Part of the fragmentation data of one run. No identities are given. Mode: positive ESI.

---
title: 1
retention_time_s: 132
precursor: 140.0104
mz: [78.996, 80.995, 88.992, 92.983, 97.007, 99.004, 101.003, 101.926, 106.972, 108.997, 110.013, 111.036, 117.002, 118.020, 119.014, 122.940, 124.963, 125.000]
intensity: [0.125, 0.322, 0.196, 0.143, 1.000, 0.603, 0.118, 0.207, 0.109, 0.105, 0.192, 0.122, 0.196, 0.160, 0.114, 0.113, 0.301, 0.407]

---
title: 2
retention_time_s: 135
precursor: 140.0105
mz: [76.951, 78.997, 88.989, 90.988, 95.007, 97.008, 97.119, 97.981, 99.001, 104.966, 108.992, 110.011, 118.997, 122.971, 123.959, 124.964, 126.980, 131.992]
intensity: [0.093, 0.670, 0.235, 0.134, 0.112, 1.000, 0.125, 0.181, 0.517, 0.225, 0.133, 0.252, 0.248, 0.139, 0.224, 0.103, 0.181, 0.127]

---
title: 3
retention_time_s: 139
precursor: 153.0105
mz: [74.932, 78.996, 88.994, 90.981, 97.008, 101.014, 104.960, 104.996, 106.974, 108.991, 110.018, 115.015, 118.017, 123.011, 138.998, 140.982, 141.015, 141.987]
intensity: [0.269, 0.682, 0.270, 0.141, 1.000, 0.423, 0.242, 0.114, 0.129, 0.118, 0.287, 0.110, 0.206, 0.521, 0.152, 0.133, 0.547, 0.151]

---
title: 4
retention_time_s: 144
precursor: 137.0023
mz: [74.011, 75.872, 76.998, 77.987, 78.107, 86.003, 86.069, 86.993, 88.004, 95.009, 95.999, 99.002, 104.015, 105.048, 116.006, 118.994, 120.964, 125.012]
intensity: [0.058, 0.039, 0.068, 0.294, 0.041, 0.321, 0.042, 0.984, 0.081, 1.000, 1.000, 0.089, 0.628, 0.046, 0.101, 0.043, 0.061, 0.144]

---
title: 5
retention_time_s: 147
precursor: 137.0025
mz: [76.999, 77.987, 86.003, 86.993, 87.997, 95.009, 95.999, 97.002, 102.954, 104.013, 105.005, 116.005, 116.141, 125.012]
intensity: [0.066, 0.263, 0.360, 0.648, 0.057, 1.000, 0.714, 0.051, 0.054, 0.425, 0.040, 0.260, 0.031, 0.049]

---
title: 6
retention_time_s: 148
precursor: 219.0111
mz: [97.008, 117.015, 117.045, 120.983, 125.974, 134.956, 140.993, 141.068, 143.928, 143.984, 145.979, 158.951, 159.008, 161.015, 168.953, 200.998, 203.127, 219.011]
intensity: [0.045, 0.035, 0.033, 0.032, 0.094, 0.068, 0.118, 0.044, 0.041, 0.297, 0.081, 0.084, 1.000, 0.047, 0.060, 0.059, 0.045, 0.083]

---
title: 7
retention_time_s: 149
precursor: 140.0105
mz: [78.995, 80.993, 90.989, 92.994, 97.009, 98.978, 99.005, 101.995, 106.954, 109.942, 117.015, 118.015, 118.976, 122.950, 122.972, 124.966, 126.981]
intensity: [0.538, 0.390, 0.116, 0.111, 0.665, 0.148, 1.000, 0.125, 0.222, 0.137, 0.254, 0.162, 0.130, 0.106, 0.136, 0.185, 0.124]

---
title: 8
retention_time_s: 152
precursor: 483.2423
mz: [79.021, 119.087, 125.060, 145.104, 153.054, 155.074, 157.102, 161.133, 187.147, 323.201, 333.186, 341.213, 342.215, 351.197, 359.226, 369.208, 370.215, 387.218]
intensity: [1.000, 0.045, 0.055, 0.055, 0.061, 0.034, 0.040, 0.043, 0.046, 0.180, 0.041, 0.247, 0.044, 0.199, 0.078, 0.204, 0.067, 0.047]

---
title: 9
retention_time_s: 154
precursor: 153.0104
mz: [74.937, 78.997, 88.990, 90.981, 97.008, 101.014, 104.961, 105.000, 109.010, 110.019, 118.020, 120.991, 122.969, 122.998, 137.924, 140.979, 141.016, 141.975]
intensity: [0.117, 0.483, 0.171, 0.220, 1.000, 0.266, 0.135, 0.100, 0.171, 0.206, 0.215, 0.106, 0.138, 0.090, 0.101, 0.459, 0.522, 0.111]

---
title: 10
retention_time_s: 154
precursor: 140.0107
mz: [78.994, 80.992, 88.001, 88.996, 90.991, 97.006, 99.003, 102.004, 102.999, 107.961, 109.981, 110.008, 122.947, 122.969, 123.959, 124.965, 127.970, 131.997]
intensity: [0.341, 0.221, 0.215, 0.225, 0.130, 1.000, 0.894, 0.127, 0.117, 0.135, 0.165, 0.165, 0.324, 0.140, 0.113, 0.245, 0.135, 0.148]

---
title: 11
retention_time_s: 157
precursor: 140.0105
mz: [76.958, 79.022, 80.986, 90.966, 97.007, 99.004, 101.995, 106.854, 107.998, 109.979, 110.011, 117.013, 120.983, 122.986, 124.965, 137.973]
intensity: [0.094, 0.113, 0.075, 0.218, 1.000, 0.471, 0.332, 0.073, 0.121, 0.098, 0.157, 0.531, 0.098, 0.122, 0.280, 0.120]

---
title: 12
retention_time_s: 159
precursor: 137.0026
mz: [71.008, 76.999, 77.986, 86.004, 86.994, 87.928, 95.009, 95.999, 97.003, 100.984, 101.994, 102.951, 104.015, 107.001, 107.991, 116.006, 116.994, 125.013]
intensity: [0.054, 0.111, 0.250, 0.358, 1.000, 0.058, 0.832, 0.944, 0.086, 0.043, 0.039, 0.034, 0.403, 0.062, 0.037, 0.139, 0.042, 0.078]

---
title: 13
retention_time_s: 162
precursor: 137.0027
mz: [69.984, 74.012, 77.988, 86.005, 86.973, 86.993, 95.009, 95.999, 97.001, 99.003, 104.014, 105.004, 109.990, 125.011]
intensity: [0.030, 0.033, 0.105, 0.303, 0.043, 0.613, 1.000, 0.659, 0.071, 0.047, 0.367, 0.045, 0.058, 0.128]

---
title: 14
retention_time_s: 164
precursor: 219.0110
mz: [79.017, 97.993, 99.003, 104.962, 105.070, 119.065, 119.089, 129.070, 141.001, 143.983, 147.120, 157.010, 158.955, 158.977, 159.008, 160.118, 160.998, 182.028]
intensity: [0.035, 0.050, 0.034, 0.048, 0.050, 0.040, 0.035, 0.044, 0.080, 0.382, 0.049, 0.032, 0.141, 0.040, 1.000, 0.033, 0.034, 0.051]

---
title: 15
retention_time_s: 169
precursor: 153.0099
mz: [78.998, 88.991, 90.947, 94.003, 97.009, 101.010, 104.996, 109.011, 110.018, 118.014, 122.963, 123.009, 132.014, 139.000, 140.978, 141.017, 141.988, 143.967]
intensity: [0.330, 0.102, 0.164, 0.107, 1.000, 0.079, 0.210, 0.146, 0.194, 0.086, 0.105, 0.469, 0.085, 0.128, 0.314, 0.389, 0.113, 0.083]

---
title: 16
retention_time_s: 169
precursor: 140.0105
mz: [76.927, 78.996, 80.992, 97.009, 97.993, 99.004, 104.013, 106.960, 108.937, 115.020, 122.967, 124.967, 124.987, 125.971, 127.957]
intensity: [0.094, 0.472, 0.073, 1.000, 0.166, 0.779, 0.101, 0.188, 0.059, 0.102, 0.059, 0.299, 0.135, 0.079, 0.082]

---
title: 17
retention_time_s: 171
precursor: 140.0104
mz: [78.957, 88.988, 90.987, 97.007, 98.005, 99.002, 104.972, 106.957, 115.018, 116.999, 117.017, 119.013, 119.989, 120.992, 122.947, 124.967, 125.959, 137.945]
intensity: [0.095, 0.092, 0.092, 1.000, 0.122, 0.422, 0.086, 0.046, 0.101, 0.056, 0.146, 0.071, 0.078, 0.094, 0.090, 0.498, 0.116, 0.122]

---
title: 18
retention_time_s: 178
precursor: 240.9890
mz: [79.050, 84.931, 84.960, 86.956, 117.069, 134.983, 147.948, 152.995, 162.978, 164.984, 178.963, 180.985, 198.995, 204.062, 212.064, 214.981]
intensity: [0.128, 0.179, 1.000, 0.078, 0.097, 0.066, 0.187, 0.053, 0.154, 0.059, 0.138, 0.320, 0.058, 0.083, 0.096, 0.091]

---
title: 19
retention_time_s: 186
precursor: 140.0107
mz: [80.990, 81.013, 88.993, 96.972, 97.007, 98.989, 99.004, 101.004, 104.957, 109.975, 110.009, 116.988, 117.015, 124.968, 125.000, 125.973]
intensity: [0.221, 0.122, 0.154, 0.171, 0.502, 0.164, 0.554, 0.149, 0.162, 0.072, 0.409, 0.150, 0.283, 1.000, 0.170, 0.189]

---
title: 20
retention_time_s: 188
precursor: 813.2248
mz: [79.021, 95.012, 137.061, 149.060, 159.082, 171.081, 183.118, 187.113, 201.127, 211.111, 219.139, 229.123, 247.135, 289.143, 307.153, 367.176, 461.181, 605.188]
intensity: [0.664, 0.982, 0.261, 0.176, 0.183, 0.252, 0.211, 0.364, 0.522, 0.175, 0.284, 1.000, 0.440, 0.395, 0.327, 0.284, 0.194, 0.205]

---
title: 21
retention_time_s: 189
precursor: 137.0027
mz: [77.000, 77.986, 85.952, 86.004, 86.992, 87.928, 87.997, 95.009, 95.102, 96.000, 97.001, 102.952, 104.013, 106.999, 107.996, 109.988, 116.005, 125.013]
intensity: [0.030, 0.330, 0.030, 0.234, 0.713, 0.033, 0.097, 1.000, 0.041, 0.755, 0.105, 0.056, 0.404, 0.038, 0.043, 0.037, 0.070, 0.033]

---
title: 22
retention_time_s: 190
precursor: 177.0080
mz: [77.988, 86.002, 86.995, 87.999, 95.009, 96.007, 97.004, 104.015, 105.013, 107.002, 108.994, 116.006, 117.005, 117.999, 125.012, 126.008, 146.008, 147.006]
intensity: [0.056, 0.264, 0.069, 0.074, 1.000, 0.214, 0.095, 0.401, 0.076, 0.057, 0.059, 0.270, 0.210, 0.052, 0.147, 0.098, 0.073, 0.146]

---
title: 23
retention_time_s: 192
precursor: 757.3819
mz: [79.021, 81.017, 109.101, 133.102, 149.134, 159.095, 161.137, 175.149, 188.152, 189.169, 201.163, 203.179, 211.109, 393.319, 411.328, 457.334, 458.327, 595.169]
intensity: [1.000, 0.075, 0.083, 0.090, 0.115, 0.076, 0.079, 0.115, 0.077, 0.096, 0.087, 0.077, 0.094, 0.157, 0.176, 0.428, 0.157, 0.072]

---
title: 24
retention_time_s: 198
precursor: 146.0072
mz: [70.957, 72.938, 73.061, 86.992, 88.969, 90.945, 95.005, 96.001, 97.997, 104.014, 108.958, 116.008, 116.909, 117.908, 125.011, 134.920, 136.919, 137.926]
intensity: [0.210, 0.242, 0.191, 1.000, 0.184, 0.235, 0.323, 0.723, 0.268, 0.366, 0.333, 0.348, 0.553, 0.196, 0.384, 0.801, 0.370, 0.224]

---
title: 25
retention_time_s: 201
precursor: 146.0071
mz: [72.933, 77.985, 86.005, 86.993, 88.967, 90.952, 93.955, 95.011, 95.983, 95.999, 102.961, 103.999, 104.013, 105.002, 116.007, 116.981, 120.940, 136.935]
intensity: [0.193, 0.097, 0.130, 1.000, 0.153, 0.094, 0.084, 0.292, 0.138, 0.100, 0.188, 0.178, 0.346, 0.108, 0.274, 0.098, 0.096, 0.097]

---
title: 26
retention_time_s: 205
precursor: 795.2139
mz: [79.020, 95.013, 131.086, 133.097, 137.062, 143.084, 158.072, 159.081, 161.087, 167.068, 189.098, 201.130, 228.108, 229.126, 247.065, 247.134, 289.142, 307.163]
intensity: [1.000, 0.258, 0.085, 0.100, 0.238, 0.178, 0.098, 0.186, 0.169, 0.097, 0.109, 0.146, 0.090, 0.242, 0.086, 0.137, 0.116, 0.089]

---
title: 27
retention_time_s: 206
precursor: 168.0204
mz: [79.003, 79.024, 91.986, 92.988, 99.013, 100.001, 101.000, 101.997, 108.017, 109.006, 110.010, 111.003, 117.023, 120.979, 129.014, 137.982, 138.020, 157.955]
intensity: [0.079, 0.063, 0.083, 0.203, 0.058, 0.654, 0.293, 0.594, 1.000, 0.211, 0.189, 0.228, 0.123, 0.062, 0.121, 0.065, 0.646, 0.097]

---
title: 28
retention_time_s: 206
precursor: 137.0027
mz: [69.987, 76.998, 77.987, 86.004, 86.993, 88.000, 93.991, 95.009, 95.999, 97.004, 99.007, 100.000, 101.995, 102.953, 104.015, 107.991, 108.012, 116.008]
intensity: [0.064, 0.110, 0.470, 0.291, 0.819, 0.107, 0.036, 1.000, 0.860, 0.049, 0.106, 0.033, 0.032, 0.079, 0.529, 0.037, 0.054, 0.096]

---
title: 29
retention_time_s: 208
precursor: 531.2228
mz: [95.049, 105.032, 137.090, 147.089, 149.136, 159.083, 159.117, 185.097, 189.095, 199.113, 201.130, 219.138, 229.120, 247.142, 265.145, 277.217, 346.194, 514.164]
intensity: [0.276, 1.000, 0.291, 0.264, 0.206, 0.277, 0.258, 0.219, 0.369, 0.313, 0.317, 0.205, 0.791, 0.310, 0.236, 0.389, 0.229, 0.208]

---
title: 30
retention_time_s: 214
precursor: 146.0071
mz: [70.958, 77.989, 78.995, 86.004, 86.992, 88.968, 89.952, 90.945, 95.008, 100.002, 101.099, 104.014, 108.963, 116.996, 125.017, 129.066, 134.917, 135.917]
intensity: [0.186, 0.223, 0.120, 0.166, 0.691, 0.139, 0.173, 0.316, 1.000, 0.115, 0.166, 0.391, 0.130, 0.129, 0.172, 0.251, 0.330, 0.139]

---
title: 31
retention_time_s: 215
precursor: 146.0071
mz: [72.937, 77.986, 85.996, 86.994, 87.943, 87.997, 95.002, 101.933, 104.014, 105.918, 106.926, 107.982, 108.960, 116.902, 118.900, 122.919, 134.920, 137.963]
intensity: [0.195, 0.263, 0.580, 1.000, 0.242, 0.357, 0.431, 0.181, 0.469, 0.134, 0.132, 0.448, 0.303, 0.249, 0.155, 0.226, 0.700, 0.256]

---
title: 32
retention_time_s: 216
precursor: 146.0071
mz: [70.956, 72.935, 73.937, 78.991, 86.004, 86.993, 87.999, 90.950, 95.010, 95.994, 102.929, 104.014, 106.924, 115.985, 118.923, 125.010, 135.921, 140.893]
intensity: [0.185, 0.191, 0.142, 0.316, 0.791, 0.169, 0.223, 0.727, 1.000, 0.389, 0.184, 0.544, 0.148, 0.277, 0.179, 0.273, 0.223, 0.186]

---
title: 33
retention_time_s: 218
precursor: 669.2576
mz: [105.034, 159.081, 177.093, 189.092, 199.115, 201.127, 211.111, 217.123, 219.139, 229.123, 247.134, 289.145, 295.157, 307.154, 349.165, 367.176, 471.203, 531.227]
intensity: [0.875, 0.292, 0.181, 0.360, 0.207, 0.418, 0.267, 0.319, 0.324, 1.000, 0.795, 0.538, 0.185, 0.330, 0.182, 0.242, 0.205, 0.181]

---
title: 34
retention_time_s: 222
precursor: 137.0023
mz: [77.988, 86.004, 86.994, 87.929, 91.980, 92.980, 94.989, 95.009, 96.000, 97.003, 99.006, 99.125, 100.989, 104.015, 116.006, 116.994, 118.059, 125.011]
intensity: [0.270, 0.330, 0.595, 0.155, 0.073, 0.091, 0.070, 0.521, 1.000, 0.078, 0.175, 0.127, 0.096, 0.231, 0.140, 0.071, 0.061, 0.091]

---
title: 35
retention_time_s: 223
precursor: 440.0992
mz: [95.011, 116.990, 131.086, 143.002, 143.082, 145.062, 147.084, 150.974, 159.006, 161.095, 168.981, 186.992, 187.995, 201.127, 205.001, 228.985, 246.993, 265.006]
intensity: [0.456, 0.220, 0.255, 0.192, 0.234, 0.167, 0.366, 0.271, 0.202, 0.193, 0.534, 0.958, 0.191, 0.216, 1.000, 0.262, 0.471, 0.623]

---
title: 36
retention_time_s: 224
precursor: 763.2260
mz: [79.021, 95.013, 96.014, 137.059, 159.083, 159.118, 171.081, 173.133, 183.118, 187.114, 201.131, 211.114, 219.137, 229.124, 247.134, 289.141, 349.170, 461.185]
intensity: [0.282, 1.000, 0.056, 0.114, 0.124, 0.066, 0.060, 0.050, 0.139, 0.106, 0.121, 0.098, 0.047, 0.296, 0.130, 0.099, 0.045, 0.060]

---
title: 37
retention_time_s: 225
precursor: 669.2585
mz: [105.036, 105.069, 131.082, 159.080, 161.098, 171.081, 173.099, 173.136, 174.067, 177.092, 183.121, 201.127, 211.115, 217.123, 219.140, 229.119, 247.132, 367.185]
intensity: [1.000, 0.209, 0.203, 0.396, 0.357, 0.200, 0.313, 0.214, 0.269, 0.408, 0.219, 0.514, 0.378, 0.675, 0.591, 0.814, 0.840, 0.327]

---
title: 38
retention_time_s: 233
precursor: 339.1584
mz: [103.955, 154.946, 155.149, 157.105, 161.002, 161.096, 186.945, 197.980, 201.058, 202.047, 233.059, 235.046, 245.042, 261.052, 339.154]
intensity: [0.077, 0.188, 0.161, 0.073, 0.087, 0.189, 0.110, 0.084, 0.042, 0.157, 0.093, 0.102, 0.048, 0.076, 1.000]

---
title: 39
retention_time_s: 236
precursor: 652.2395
mz: [95.048, 105.034, 106.029, 124.039, 125.043, 171.119, 175.075, 193.088, 199.111, 227.108, 235.097, 245.121, 415.179, 428.183, 487.195, 610.239, 611.223, 652.234]
intensity: [0.103, 1.000, 0.277, 0.880, 0.091, 0.067, 0.095, 0.220, 0.058, 0.089, 0.146, 0.075, 0.056, 0.072, 0.059, 0.159, 0.056, 0.190]

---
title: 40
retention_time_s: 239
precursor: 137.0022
mz: [76.994, 77.989, 78.075, 81.973, 86.003, 86.952, 86.993, 87.927, 88.001, 90.002, 95.011, 95.998, 98.002, 104.015, 108.014, 116.006, 118.003, 133.985]
intensity: [0.058, 0.104, 0.056, 0.054, 0.173, 0.065, 0.593, 0.098, 0.066, 0.075, 1.000, 0.838, 0.082, 0.497, 0.078, 0.269, 0.093, 0.064]

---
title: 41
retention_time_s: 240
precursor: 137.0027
mz: [77.988, 86.003, 86.992, 87.885, 87.918, 87.991, 95.010, 95.999, 97.990, 104.014, 108.017, 116.005, 116.983, 125.011]
intensity: [0.750, 0.380, 0.949, 0.092, 0.170, 0.206, 1.000, 0.774, 0.139, 0.202, 0.293, 0.146, 0.215, 0.157]

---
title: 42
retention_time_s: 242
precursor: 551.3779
mz: [79.020, 107.084, 121.101, 135.116, 145.098, 147.114, 159.125, 175.148, 177.163, 187.149, 189.163, 203.181, 205.159, 207.176, 249.185, 409.345, 427.356, 437.339]
intensity: [1.000, 0.067, 0.074, 0.116, 0.062, 0.072, 0.066, 0.067, 0.123, 0.123, 0.301, 0.347, 0.426, 0.143, 0.057, 0.304, 0.322, 0.148]

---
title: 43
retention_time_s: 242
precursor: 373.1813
mz: [79.022, 105.069, 116.006, 125.012, 133.100, 134.978, 152.991, 171.001, 212.992, 231.005, 234.168, 264.168, 273.172, 321.179, 334.178, 343.178, 343.678, 344.180]
intensity: [0.162, 0.179, 0.521, 0.206, 0.155, 0.461, 0.523, 0.281, 0.330, 0.195, 0.155, 0.268, 0.389, 0.220, 0.145, 1.000, 0.376, 0.173]

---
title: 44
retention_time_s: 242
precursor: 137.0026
mz: [76.087, 76.998, 77.989, 86.003, 86.100, 86.972, 86.994, 94.975, 95.008, 95.998, 96.946, 97.004, 98.883, 100.986, 104.014, 104.075, 116.007, 117.902]
intensity: [0.140, 0.105, 0.278, 0.286, 0.061, 0.124, 1.000, 0.128, 0.964, 0.814, 0.046, 0.161, 0.126, 0.179, 0.702, 0.048, 0.226, 0.062]

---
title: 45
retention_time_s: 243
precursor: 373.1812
mz: [95.085, 116.007, 119.084, 121.101, 125.010, 134.979, 147.114, 152.990, 171.001, 175.149, 212.993, 216.155, 264.166, 273.169, 282.172, 329.166, 343.182, 343.681]
intensity: [0.287, 0.320, 0.306, 0.240, 0.311, 1.000, 0.227, 0.612, 0.364, 0.226, 0.469, 0.173, 0.391, 0.373, 0.207, 0.237, 0.845, 0.563]

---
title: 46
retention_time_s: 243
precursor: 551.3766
mz: [79.021, 105.066, 107.084, 123.116, 130.158, 133.099, 159.117, 167.112, 177.161, 189.164, 191.177, 205.160, 207.176, 208.148, 409.349, 459.323, 522.831, 547.345]
intensity: [1.000, 0.076, 0.123, 0.084, 0.098, 0.118, 0.070, 0.070, 0.118, 0.296, 0.087, 0.278, 0.120, 0.069, 0.234, 0.072, 0.066, 0.078]

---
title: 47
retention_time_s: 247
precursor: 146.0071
mz: [71.930, 72.935, 75.023, 76.996, 77.984, 80.006, 86.003, 86.992, 88.969, 90.944, 92.943, 95.008, 95.119, 95.997, 104.015, 108.984, 115.984, 123.968]
intensity: [0.210, 0.338, 0.362, 0.492, 0.213, 0.373, 0.861, 1.000, 0.345, 0.236, 0.358, 0.434, 0.371, 0.447, 0.812, 0.456, 0.250, 0.262]

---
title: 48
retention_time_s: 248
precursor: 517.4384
mz: [117.034, 145.029, 146.032, 149.059, 177.055, 178.061, 185.084, 228.141, 248.130, 324.364, 325.366, 341.389, 517.440]
intensity: [0.094, 0.543, 0.043, 0.054, 1.000, 0.045, 0.033, 0.081, 0.066, 0.131, 0.037, 0.041, 0.771]

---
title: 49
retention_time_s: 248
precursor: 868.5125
mz: [123.116, 177.056, 203.068, 215.107, 217.084, 225.092, 231.101, 243.102, 260.135, 270.123, 272.144, 299.165, 300.171, 301.173, 492.260, 504.263, 562.330, 563.345]
intensity: [0.069, 0.032, 0.062, 0.057, 0.032, 0.033, 0.037, 0.079, 0.038, 0.037, 0.104, 1.000, 0.281, 0.038, 0.035, 0.053, 0.127, 0.055]

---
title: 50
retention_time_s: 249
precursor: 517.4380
mz: [117.034, 145.029, 146.034, 149.062, 177.056, 178.059, 248.130, 324.364, 325.368, 341.390, 517.438]
intensity: [0.082, 0.631, 0.036, 0.074, 1.000, 0.057, 0.046, 0.119, 0.042, 0.053, 0.611]

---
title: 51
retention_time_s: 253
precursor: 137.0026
mz: [71.001, 77.986, 78.011, 79.021, 85.977, 86.002, 86.992, 95.010, 95.968, 95.997, 99.002, 100.986, 104.015, 108.010, 113.020]
intensity: [0.049, 0.155, 0.038, 0.042, 0.061, 0.082, 0.575, 1.000, 0.064, 0.579, 0.054, 0.068, 0.683, 0.086, 0.099]

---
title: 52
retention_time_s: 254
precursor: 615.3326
mz: [81.070, 95.086, 109.062, 123.116, 124.119, 147.045, 151.114, 165.056, 189.091, 193.049, 201.094, 243.104, 257.153, 296.167, 299.165, 300.170, 407.258, 615.334]
intensity: [0.312, 0.149, 0.102, 1.000, 0.075, 0.090, 0.327, 0.157, 0.062, 0.061, 0.052, 0.052, 0.156, 0.057, 0.999, 0.231, 0.107, 0.181]

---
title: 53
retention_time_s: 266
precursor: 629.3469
mz: [81.069, 95.048, 99.081, 109.064, 109.102, 121.104, 123.117, 124.118, 151.113, 299.167, 307.092, 321.112, 322.114, 323.089, 373.146, 429.195, 597.325, 629.341]
intensity: [0.368, 0.137, 0.058, 0.059, 0.163, 0.053, 1.000, 0.065, 0.347, 0.067, 0.050, 0.122, 0.063, 0.223, 0.073, 0.057, 0.091, 0.068]

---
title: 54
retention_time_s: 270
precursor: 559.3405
mz: [123.118, 211.078, 303.127, 335.169, 349.106, 376.194, 390.193, 391.197, 393.206, 394.204, 407.215, 447.263, 485.224, 489.248, 489.301, 490.305, 541.314, 559.341]
intensity: [0.012, 0.009, 0.008, 0.009, 0.009, 0.009, 0.009, 0.008, 0.117, 0.049, 0.009, 0.008, 0.007, 0.011, 0.029, 0.011, 0.010, 1.000]

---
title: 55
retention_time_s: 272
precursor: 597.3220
mz: [346.121, 347.089, 357.113, 359.095, 373.108, 374.113, 387.124, 399.128, 401.142, 425.136, 453.210, 471.218, 472.219, 481.201, 561.090, 569.323, 579.310, 597.327]
intensity: [0.149, 0.476, 0.219, 0.318, 0.513, 0.165, 0.153, 0.180, 0.242, 0.134, 0.155, 1.000, 0.224, 0.141, 0.153, 0.172, 0.331, 0.477]

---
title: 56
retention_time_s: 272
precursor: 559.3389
mz: [83.086, 93.067, 97.066, 109.065, 133.103, 174.020, 322.148, 323.165, 389.226, 393.207, 394.205, 405.204, 408.243, 445.806, 483.287, 524.921, 541.326, 559.344]
intensity: [0.016, 0.016, 0.027, 0.013, 0.014, 0.013, 0.022, 0.013, 0.022, 0.108, 0.021, 0.013, 0.026, 0.018, 0.014, 0.014, 0.017, 1.000]

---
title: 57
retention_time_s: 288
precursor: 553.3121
mz: [79.021, 91.057, 123.121, 223.064, 225.040, 251.048, 252.051, 299.057, 307.109, 308.113, 355.070, 363.174, 364.180, 365.188, 419.236, 420.244, 475.301, 476.309]
intensity: [0.058, 0.051, 0.033, 0.054, 0.112, 0.903, 0.127, 0.040, 0.605, 0.054, 0.036, 1.000, 0.095, 0.031, 0.511, 0.144, 0.323, 0.066]

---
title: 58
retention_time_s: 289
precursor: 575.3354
mz: [95.086, 145.101, 192.081, 229.089, 257.117, 288.908, 297.073, 308.136, 326.154, 354.098, 354.144, 355.153, 356.156, 403.115, 408.045, 439.198, 475.380, 575.336]
intensity: [0.037, 0.069, 0.043, 0.039, 0.092, 0.039, 0.217, 0.079, 0.065, 0.057, 0.439, 1.000, 0.230, 0.050, 0.035, 0.056, 0.035, 0.550]

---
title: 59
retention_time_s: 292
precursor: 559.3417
mz: [81.071, 131.083, 151.147, 311.168, 338.231, 339.156, 340.161, 379.230, 527.351, 531.350, 559.343]
intensity: [0.070, 0.032, 0.040, 0.041, 0.036, 1.000, 0.266, 0.045, 0.030, 0.094, 0.529]

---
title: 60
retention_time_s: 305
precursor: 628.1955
mz: [73.044, 91.058, 167.058, 223.064, 225.044, 226.048, 267.004, 281.054, 285.010, 286.012, 299.063, 300.065, 355.071, 356.073, 357.069, 359.030, 371.103, 372.104]
intensity: [0.122, 0.316, 0.255, 0.456, 1.000, 0.122, 0.179, 0.149, 0.429, 0.118, 0.748, 0.179, 0.822, 0.201, 0.114, 0.121, 0.462, 0.113]

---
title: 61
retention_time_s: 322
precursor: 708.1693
mz: [74.048, 147.070, 152.088, 184.891, 227.038, 236.165, 287.018, 289.030, 300.068, 322.950, 340.044, 352.284, 357.068, 358.065, 371.174, 380.942, 533.211, 708.176]
intensity: [0.017, 0.016, 0.016, 0.024, 0.013, 0.014, 0.019, 0.017, 0.022, 0.016, 0.013, 0.013, 0.022, 0.019, 0.030, 0.015, 0.014, 1.000]

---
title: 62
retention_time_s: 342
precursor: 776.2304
mz: [73.045, 91.057, 149.045, 167.055, 223.063, 225.044, 281.053, 285.011, 286.008, 297.083, 299.063, 300.062, 301.059, 355.071, 356.068, 359.030, 371.102, 429.090]
intensity: [0.316, 0.295, 0.184, 0.252, 0.328, 0.706, 0.134, 0.569, 0.187, 0.172, 1.000, 0.152, 0.125, 0.884, 0.246, 0.436, 0.499, 0.207]

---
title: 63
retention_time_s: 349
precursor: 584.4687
mz: [109.103, 141.089, 149.058, 162.057, 171.091, 174.065, 176.079, 177.055, 180.068, 191.069, 203.072, 217.128, 224.081, 299.166, 432.344, 460.345, 461.344, 584.464]
intensity: [0.189, 0.158, 0.210, 0.308, 0.241, 0.226, 0.153, 0.515, 0.223, 0.669, 0.386, 0.221, 0.152, 0.802, 0.154, 0.595, 0.172, 1.000]

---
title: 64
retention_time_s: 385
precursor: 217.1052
mz: [80.946, 92.900, 110.958, 135.924, 137.929, 152.985, 217.105]
intensity: [0.174, 0.069, 0.093, 0.046, 0.061, 0.074, 1.000]

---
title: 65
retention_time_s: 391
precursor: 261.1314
mz: [76.957, 79.018, 91.047, 110.941, 115.963, 118.939, 119.958, 121.067, 138.956, 143.092, 147.082, 154.945, 164.114, 170.960, 170.996, 189.089, 238.876, 261.131]
intensity: [0.064, 0.073, 0.044, 0.061, 0.042, 0.050, 0.041, 0.072, 0.063, 0.039, 0.105, 0.091, 0.049, 0.039, 0.173, 0.085, 0.052, 1.000]

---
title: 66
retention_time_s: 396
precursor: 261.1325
mz: [92.950, 102.913, 110.965, 115.044, 124.937, 133.070, 133.104, 133.972, 156.961, 162.977, 170.993, 179.103, 188.998, 194.013, 228.048, 228.889, 256.888, 261.130]
intensity: [0.083, 0.054, 0.060, 0.048, 0.052, 0.074, 0.084, 0.056, 0.085, 0.107, 0.086, 0.063, 0.070, 0.122, 0.052, 0.124, 0.055, 1.000]

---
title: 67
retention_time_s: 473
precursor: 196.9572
mz: [78.958, 86.943, 90.953, 106.909, 116.973, 127.977, 134.924, 134.957, 143.016, 145.983, 152.969, 155.951, 159.932, 168.962, 173.992, 174.970, 176.001, 187.006]
intensity: [0.187, 0.213, 0.187, 0.147, 0.148, 0.146, 0.147, 1.000, 0.234, 0.116, 0.362, 0.203, 0.120, 0.197, 0.122, 0.113, 0.128, 0.152]

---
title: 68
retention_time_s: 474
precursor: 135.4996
mz: [71.929, 72.936, 77.986, 79.021, 86.002, 86.995, 87.905, 88.000, 89.939, 90.948, 95.010, 95.999, 100.946, 102.952, 104.014, 108.958, 117.975, 126.970]
intensity: [0.085, 0.341, 0.209, 0.062, 0.234, 0.185, 0.094, 0.055, 0.066, 0.513, 1.000, 0.747, 0.107, 0.084, 0.164, 0.165, 0.075, 0.061]

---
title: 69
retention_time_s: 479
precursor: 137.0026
mz: [77.988, 78.992, 86.003, 86.993, 87.928, 87.997, 95.009, 95.998, 97.004, 102.952, 104.014, 116.006, 116.998, 125.010]
intensity: [0.302, 0.030, 0.400, 1.000, 0.035, 0.096, 0.926, 0.733, 0.078, 0.046, 0.399, 0.236, 0.042, 0.089]

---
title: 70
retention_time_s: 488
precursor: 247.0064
mz: [90.903, 108.913, 109.976, 125.001, 126.925, 140.997, 143.012, 143.985, 153.894, 159.006, 168.919, 168.991, 171.905, 177.021, 186.929, 187.003, 189.916, 204.939]
intensity: [0.132, 0.042, 0.050, 0.128, 0.049, 0.145, 0.414, 0.453, 0.178, 1.000, 0.218, 0.339, 0.430, 0.040, 0.567, 0.671, 0.107, 0.065]

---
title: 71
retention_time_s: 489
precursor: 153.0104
mz: [72.936, 78.996, 79.022, 88.993, 90.946, 90.978, 97.007, 101.015, 104.994, 108.958, 110.020, 118.016, 123.011, 138.951, 140.981, 141.017, 141.987, 150.960]
intensity: [0.152, 0.367, 0.122, 0.074, 0.209, 0.121, 1.000, 0.255, 0.090, 0.086, 0.108, 0.133, 0.273, 0.095, 0.188, 0.270, 0.088, 0.068]

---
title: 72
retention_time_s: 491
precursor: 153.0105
mz: [72.938, 78.998, 79.020, 87.907, 88.989, 90.948, 97.008, 101.015, 104.995, 108.960, 110.021, 118.018, 123.009, 138.952, 140.981, 141.015, 141.987, 150.957]
intensity: [0.474, 0.222, 0.311, 0.243, 0.111, 0.228, 1.000, 0.281, 0.158, 0.304, 0.314, 0.261, 0.254, 0.189, 0.307, 0.341, 0.221, 0.143]

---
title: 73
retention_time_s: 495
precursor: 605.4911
mz: [123.993, 137.922, 152.947, 154.948, 155.935, 170.958, 188.969, 247.934, 536.490, 536.988, 544.497, 545.490, 545.956, 545.990, 546.490, 565.968, 566.485, 575.495]
intensity: [0.071, 0.168, 0.374, 0.062, 0.205, 1.000, 0.169, 0.071, 0.114, 0.059, 0.109, 0.890, 0.075, 0.120, 0.079, 0.070, 0.063, 0.102]

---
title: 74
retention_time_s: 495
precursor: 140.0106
mz: [78.996, 79.023, 80.992, 88.994, 97.008, 99.003, 106.954, 107.967, 108.987, 110.008, 117.010, 119.014, 120.940, 120.994, 122.016, 122.980, 124.967]
intensity: [0.226, 0.066, 0.060, 0.072, 1.000, 0.756, 0.047, 0.088, 0.052, 0.176, 0.059, 0.073, 0.045, 0.117, 0.082, 0.061, 0.144]

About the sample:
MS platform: Maxis II HD Bruker q-TOF
Sample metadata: run type: standard
Project: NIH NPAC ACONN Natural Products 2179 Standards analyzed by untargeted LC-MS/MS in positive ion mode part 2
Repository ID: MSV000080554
